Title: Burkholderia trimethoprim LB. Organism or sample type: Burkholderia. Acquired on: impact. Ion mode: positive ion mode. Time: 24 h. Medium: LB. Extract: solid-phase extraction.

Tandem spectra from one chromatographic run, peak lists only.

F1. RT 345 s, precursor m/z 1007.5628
- intense, over 25%: 889.4777 / 383.2285 / 890.4814 / 627.3492
- moderate, 5 to 25%: 384.2316 / 926.4952 / 891.4840 / 229.1546 / 628.3527 / 781.4613 / 583.3232 / 927.4988 / 360.1928 / 245.1279
- faint, up to 5%: 217.1334 / 263.1385 / 892.4854 / 344.1812 / 472.2393 / 342.1794 / 286.1773 / 782.4618 / 399.2017 / 507.2598

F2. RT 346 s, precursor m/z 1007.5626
- intense, over 25%: 889.4791 / 383.2286 / 890.4814
- moderate, 5 to 25%: 627.3494 / 926.4950 / 384.2312 / 891.4863 / 628.3532 / 781.4583 / 927.4989 / 229.1541 / 583.3234 / 245.1274
- faint, up to 5%: 360.1921 / 782.4633 / 217.1325 / 342.1816 / 472.2387 / 399.2010

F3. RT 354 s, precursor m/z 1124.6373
- intense, over 25%: 1124.6354 / 926.4999 / 583.3244 / 781.4622 / 927.5031
- moderate, 5 to 25%: 584.3270 / 455.2654 / 782.4650 / 344.1821 / 342.1813 / 653.4026 / 928.5045 / 682.3934 / 472.2406 / 454.2298 / 555.3299
- faint, up to 5%: 472.2919 / 585.3295 / 456.2686 / 654.4048 / 486.2714 / 783.4687 / 199.1443 / 683.3965 / 455.2185 / 427.2699 / 296.1973 / 554.3339 / 753.4675 / 909.4770 / 343.1845 / 70.0649 / 359.2092 / 829.4457

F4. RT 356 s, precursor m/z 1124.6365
- intense, over 25%: 1124.6368 / 583.3242 / 926.4998 / 781.4621
- moderate, 5 to 25%: 927.5024 / 584.3271 / 455.2652 / 782.4651 / 344.1819 / 342.1816 / 653.4023 / 472.2402 / 928.5044 / 682.3928
- faint, up to 5%: 454.2295 / 555.3304 / 585.3299 / 472.2917 / 456.2689 / 654.4046 / 486.2711 / 783.4687 / 199.1443 / 455.2206 / 683.3956 / 554.3346 / 427.2707 / 753.4674 / 343.1845 / 909.4764 / 296.1970 / 345.1854 / 809.4210 / 229.1185 / 70.0650

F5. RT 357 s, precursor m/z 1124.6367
- intense, over 25%: 1124.6368 / 926.4998 / 583.3242 / 781.4621
- moderate, 5 to 25%: 927.5026 / 584.3274 / 455.2652 / 782.4654 / 344.1819 / 342.1815 / 653.4025 / 472.2404 / 682.3929 / 928.5051
- faint, up to 5%: 454.2296 / 555.3300 / 472.2914 / 585.3297 / 654.4037 / 456.2686 / 486.2717 / 783.4683 / 199.1443 / 683.3959 / 455.2195 / 554.3345 / 427.2705 / 296.1971 / 753.4680 / 343.1848 / 809.4202 / 909.4756 / 70.0649 / 345.1847

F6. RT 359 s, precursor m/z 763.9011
- intense, over 25%: 244.1294 / 763.8961
- moderate, 5 to 25%: 245.1316 / 70.0653 / 147.0769 / 229.1560 / 656.3254 / 337.2229 / 365.2171 / 230.1155 / 217.1341
- faint, up to 5%: 183.1504 / 227.1023

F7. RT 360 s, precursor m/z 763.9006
- intense, over 25%: 244.1295 / 763.8983
- moderate, 5 to 25%: 245.1315 / 147.0770 / 70.0649 / 230.1133 / 365.2204 / 337.2236 / 217.1329 / 229.1552
- faint, up to 5%: 86.0963 / 656.3250 / 183.1494 / 211.1448 / 227.1032 / 263.1399

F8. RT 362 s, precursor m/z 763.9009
- intense, over 25%: 244.1300 / 763.9007
- moderate, 5 to 25%: 245.1311 / 147.0764 / 70.0653 / 337.2249 / 365.2195 / 229.1556 / 230.1149 / 211.1460 / 183.1502 / 217.1348 / 263.1395
- faint, up to 5%: 227.1040 / 86.0963 / 130.0506

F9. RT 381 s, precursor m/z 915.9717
- intense, over 25%: 915.9700 / 230.1142
- moderate, 5 to 25%: 337.2251 / 365.2191 / 70.0651 / 245.1273 / 231.1179 / 217.1345 / 183.1485 / 594.3275 / 233.0968 / 261.0914
- faint, up to 5%: 229.1542 / 261.1248 / 383.2295 / 233.1290 / 226.1559

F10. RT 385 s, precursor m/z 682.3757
- intense, over 25%: 244.1298
- moderate, 5 to 25%: 682.3767 / 147.0766 / 245.1326 / 70.0652 / 226.1559 / 217.1347 / 229.1554
- faint, up to 5%: 227.1043 / 561.3396 / 116.0713 / 440.2515 / 340.1334

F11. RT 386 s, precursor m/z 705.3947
- intense, over 25%: 230.1140 / 705.3949
- moderate, 5 to 25%: 70.0653 / 229.1556 / 231.1176 / 337.2241 / 310.2140 / 213.0881 / 183.1509 / 365.2180
- faint, up to 5%: 211.1445 / 409.2812 / 155.0811 / 360.1954 / 116.0712 / 244.1301

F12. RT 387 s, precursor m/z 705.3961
- intense, over 25%: 230.1139 / 705.3971
- moderate, 5 to 25%: 229.1552 / 70.0649 / 231.1172 / 310.2143 / 530.3002 / 244.1292 / 183.1492 / 337.2246 / 155.0818
- faint, up to 5%: 365.2186 / 213.0879 / 133.0608 / 360.1920 / 86.0969 / 211.1462 / 169.1339 / 197.1272

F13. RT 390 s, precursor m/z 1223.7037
- intense, over 25%: 1223.7026 / 926.4971
- moderate, 5 to 25%: 583.3248 / 927.5007 / 880.5283 / 455.2661 / 881.5314 / 344.1821 / 342.1808 / 584.3297 / 472.2419 / 752.4729
- faint, up to 5%: 928.5032 / 682.3934 / 395.2672 / 454.2306 / 199.1444 / 298.2129 / 456.2690 / 1025.5690 / 753.4746 / 747.3711 / 359.2086 / 882.5337 / 233.1277 / 473.2440 / 296.1967 / 261.1249 / 554.3345

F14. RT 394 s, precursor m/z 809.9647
- intense, over 25%: 360.1931
- moderate, 5 to 25%: 809.9646 / 263.1402 / 361.1964 / 229.1557 / 215.1404
- faint, up to 5%: 70.0650 / 200.1403 / 244.1306 / 383.2311 / 459.2613 / 211.1458 / 264.1438

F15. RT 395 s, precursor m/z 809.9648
- intense, over 25%: 360.1928
- moderate, 5 to 25%: 809.9617 / 361.1960 / 263.1400 / 229.1551 / 215.1397 / 70.0653 / 383.2314
- faint, up to 5%: 244.1305 / 459.2620 / 200.1394 / 264.1434 / 217.1342

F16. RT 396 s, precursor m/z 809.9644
- intense, over 25%: 360.1927
- moderate, 5 to 25%: 263.1397 / 361.1961 / 809.9630 / 229.1550 / 383.2297 / 215.1393 / 70.0651
- faint, up to 5%: 459.2611 / 200.1405 / 362.1985

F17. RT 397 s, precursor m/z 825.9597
- intense, over 25%: 344.1825 / 825.9576 / 725.4200 / 227.1032 / 230.1144
- moderate, 5 to 25%: 583.3262 / 296.1978 / 726.4241 / 331.1626 / 345.1850 / 199.1082 / 395.2664 / 70.0650 / 229.1196 / 197.1293 / 626.3525 / 455.2666 / 342.1820 / 584.3294 / 247.1300 / 397.2464 / 707.4110 / 244.1299 / 496.3167 / 727.4229
- faint, up to 5%: 527.2847 / 101.0711 / 298.1778 / 454.2298 / 245.1273 / 430.2316 / 229.1550 / 86.0964 / 297.2010 / 228.1067 / 472.2411

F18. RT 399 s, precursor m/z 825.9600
- intense, over 25%: 344.1819 / 825.9573 / 725.4186 / 227.1029
- moderate, 5 to 25%: 583.3243 / 230.1141 / 296.1975 / 726.4219 / 345.1853 / 331.1617 / 199.1081 / 395.2658 / 626.3508 / 229.1181 / 455.2657 / 584.3272 / 197.1286 / 70.0649 / 247.1292 / 342.1808 / 707.4088 / 397.2452 / 496.3136 / 430.2304
- faint, up to 5%: 229.1549 / 245.1261 / 527.2828 / 244.1300 / 298.1767 / 454.2306 / 472.2411 / 727.4250 / 472.2935 / 169.1333 / 228.1061 / 608.3418

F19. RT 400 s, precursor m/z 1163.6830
- intense, over 25%: 1163.6803 / 244.1292
- moderate, 5 to 25%: 440.2513 / 724.4391 / 920.5591 / 310.2132 / 611.3564 / 553.3353 / 725.4412 / 423.2963
- faint, up to 5%: 245.1304 / 696.4453 / 921.5641 / 441.2531 / 512.2874 / 211.1453 / 554.3361 / 612.3596 / 399.2043 / 302.1499 / 415.2347 / 583.3604 / 484.2894 / 480.3183 / 697.4459 / 387.2392 / 619.4163 / 183.1494 / 498.2702 / 514.3033 / 311.2178 / 455.2653 / 395.3011

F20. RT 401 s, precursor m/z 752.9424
- intense, over 25%: 360.1924 / 263.1396
- moderate, 5 to 25%: 361.1960 / 752.9394 / 70.0648 / 229.1560 / 230.1139 / 459.2620
- faint, up to 5%: 211.1450 / 72.0812 / 116.0709 / 197.1290 / 264.1421 / 183.1492

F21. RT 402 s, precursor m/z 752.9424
- intense, over 25%: 360.1927 / 263.1399
- moderate, 5 to 25%: 361.1960 / 752.9433 / 70.0649 / 229.1553 / 230.1140 / 211.1453 / 183.1496
- faint, up to 5%: 116.0717 / 459.2614 / 72.0805 / 264.1436 / 197.1291 / 244.1293 / 86.0966

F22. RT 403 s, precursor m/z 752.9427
- intense, over 25%: 360.1925 / 263.1396
- moderate, 5 to 25%: 361.1966 / 752.9437 / 70.0653 / 229.1545 / 459.2616
- faint, up to 5%: 183.1499 / 116.0706 / 230.1145 / 72.0809 / 211.1451 / 244.1302 / 86.0967 / 264.1436

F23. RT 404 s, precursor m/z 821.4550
- intense, over 25%: 360.1931 / 229.1546 / 245.1148 / 707.3920 / 230.1142 / 337.2245 / 263.1405 / 457.2099 / 365.2180 / 200.1407 / 70.0650 / 361.1971
- moderate, 5 to 25%: 793.4302 / 344.1849 / 244.1310 / 707.8941 / 819.4108 / 183.1495 / 818.4492 / 211.1465 / 185.0921

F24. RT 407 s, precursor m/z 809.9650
- intense, over 25%: 360.1926
- moderate, 5 to 25%: 263.1397 / 361.1958 / 809.9636
- faint, up to 5%: 200.1398 / 70.0654 / 459.2601

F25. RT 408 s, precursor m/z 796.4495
- intense, over 25%: 215.1399 / 796.4484
- moderate, 5 to 25%: 739.4136 / 70.0650 / 216.1431 / 229.1548 / 316.1875 / 245.1138 / 230.1143 / 740.4161 / 155.0825 / 302.1508 / 183.1500 / 325.1886
- faint, up to 5%: 244.1278 / 120.0809

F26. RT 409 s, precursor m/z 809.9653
- intense, over 25%: 360.1913
- moderate, 5 to 25%: 263.1388 / 361.1945 / 809.9615
- faint, up to 5%: 70.0652 / 200.1392 / 264.1420 / 459.2606

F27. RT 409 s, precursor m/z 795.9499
- intense, over 25%: 215.1388 / 795.9456
- moderate, 5 to 25%: 70.0648 / 739.4110 / 316.1869 / 216.1425 / 229.1552 / 245.1145 / 230.1146 / 302.1498 / 155.0810 / 740.4135 / 325.1862 / 786.9384
- faint, up to 5%: 787.4345 / 545.2915 / 211.1438 / 244.1297 / 86.0965 / 183.1488 / 101.0706

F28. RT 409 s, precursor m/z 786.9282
- intense, over 25%: 230.1136 / 229.1544 / 786.9255
- moderate, 5 to 25%: 70.0647 / 473.2775 / 211.1450 / 310.2122 / 785.4213 / 231.1160 / 784.9213 / 365.2180 / 183.1491 / 337.2228 / 572.3435 / 784.4963 / 245.1269 / 230.1577 / 263.1389 / 594.3258 / 360.1912 / 235.1432 / 735.4077 / 474.2774 / 213.0870
- faint, up to 5%: 136.0756 / 116.0710

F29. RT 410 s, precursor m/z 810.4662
- intense, over 25%: 360.1911 / 263.1389
- moderate, 5 to 25%: 361.1944 / 810.4611
- faint, up to 5%: 264.1418 / 200.1391 / 70.0652 / 459.2598 / 362.1972

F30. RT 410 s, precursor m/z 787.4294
- intense, over 25%: 230.1133 / 787.4240
- moderate, 5 to 25%: 229.1543 / 70.0649 / 231.1170 / 211.1441 / 337.2235 / 183.1484 / 473.2767 / 365.2182 / 310.2107 / 213.0866 / 572.3434 / 245.1254 / 785.4205 / 594.3233 / 235.1436 / 344.1820 / 735.4043
- faint, up to 5%: 263.1392 / 474.2772 / 133.0607 / 136.0762

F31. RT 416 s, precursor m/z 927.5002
- intense, over 25%: 927.4994 / 344.1826
- moderate, 5 to 25%: 227.1035 / 245.1133 / 345.1869 / 229.1551 / 244.1314 / 247.1295
- faint, up to 5%: 86.0965

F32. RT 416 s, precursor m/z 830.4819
- intense, over 25%: 245.1142 / 830.4799
- moderate, 5 to 25%: 827.4285 / 246.1175 / 229.1550 / 70.0650 / 424.2575 / 828.4338 / 244.1289 / 583.3250 / 325.1870
- faint, up to 5%: 226.1191 / 230.1134 / 169.1343 / 86.0967 / 197.1296 / 310.2124 / 101.0707

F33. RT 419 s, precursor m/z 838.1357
- intense, over 25%: 245.1140 / 838.1354
- moderate, 5 to 25%: 246.1176 / 70.0652 / 583.3265 / 653.3641 / 229.1550 / 453.2484 / 827.4298 / 340.1630
- faint, up to 5%: 342.1840 / 821.4197 / 455.2665 / 226.1183 / 197.1285 / 215.1381 / 86.0973 / 230.1148

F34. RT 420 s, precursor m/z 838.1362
- intense, over 25%: 245.1136 / 838.1329
- moderate, 5 to 25%: 246.1162 / 653.3622 / 583.3247 / 70.0648 / 340.1627 / 827.4268 / 342.1818 / 226.1191 / 453.2468
- faint, up to 5%: 455.2653 / 828.4330 / 229.1554 / 654.3625 / 584.3275 / 244.1302 / 296.1973

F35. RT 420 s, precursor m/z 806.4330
- intense, over 25%: 230.1138 / 806.4310
- moderate, 5 to 25%: 231.1160 / 70.0651 / 183.1492 / 337.2231 / 213.0883 / 611.3552 / 594.3234 / 211.1442 / 155.0822 / 360.1931
- faint, up to 5%: 365.2174 / 244.1284

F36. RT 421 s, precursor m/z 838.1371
- intense, over 25%: 245.1138 / 838.1339
- moderate, 5 to 25%: 246.1168 / 653.3617 / 70.0652 / 583.3230 / 342.1844 / 827.4268 / 340.1638 / 453.2465 / 229.1550
- faint, up to 5%: 226.1189 / 101.0719 / 455.2652 / 86.0966 / 230.1148 / 197.1283 / 296.1985 / 212.1051 / 654.3663 / 148.0612

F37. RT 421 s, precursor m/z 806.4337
- intense, over 25%: 230.1141 / 806.4307
- moderate, 5 to 25%: 70.0651 / 231.1173 / 611.3541 / 213.0875 / 594.3240 / 183.1490 / 229.1562 / 337.2249 / 245.1162 / 155.0820
- faint, up to 5%: 360.1938 / 365.2201 / 133.0611 / 211.1447 / 302.1506

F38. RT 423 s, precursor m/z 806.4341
- intense, over 25%: 230.1137 / 806.4290
- moderate, 5 to 25%: 70.0649 / 231.1169 / 611.3541 / 183.1501 / 365.2192 / 337.2231 / 594.3254 / 213.0875
- faint, up to 5%: 155.0815 / 211.1444 / 229.1555 / 133.0607 / 215.1401

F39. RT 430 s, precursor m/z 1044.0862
- intense, over 25%: 245.1135 / 1044.0823
- moderate, 5 to 25%: 827.4299 / 583.3252 / 246.1167 / 828.4332 / 373.1734
- faint, up to 5%: 355.1612 / 455.2673 / 342.1826 / 584.3270 / 356.1454

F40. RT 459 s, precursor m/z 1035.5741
- intense, over 25%: 245.1137 / 1035.5677
- moderate, 5 to 25%: 827.4269 / 583.3236 / 246.1165 / 344.1823 / 828.4333 / 1032.6095 / 638.3549 / 373.1714 / 229.1553
- faint, up to 5%: 455.2647 / 930.0171 / 342.1819
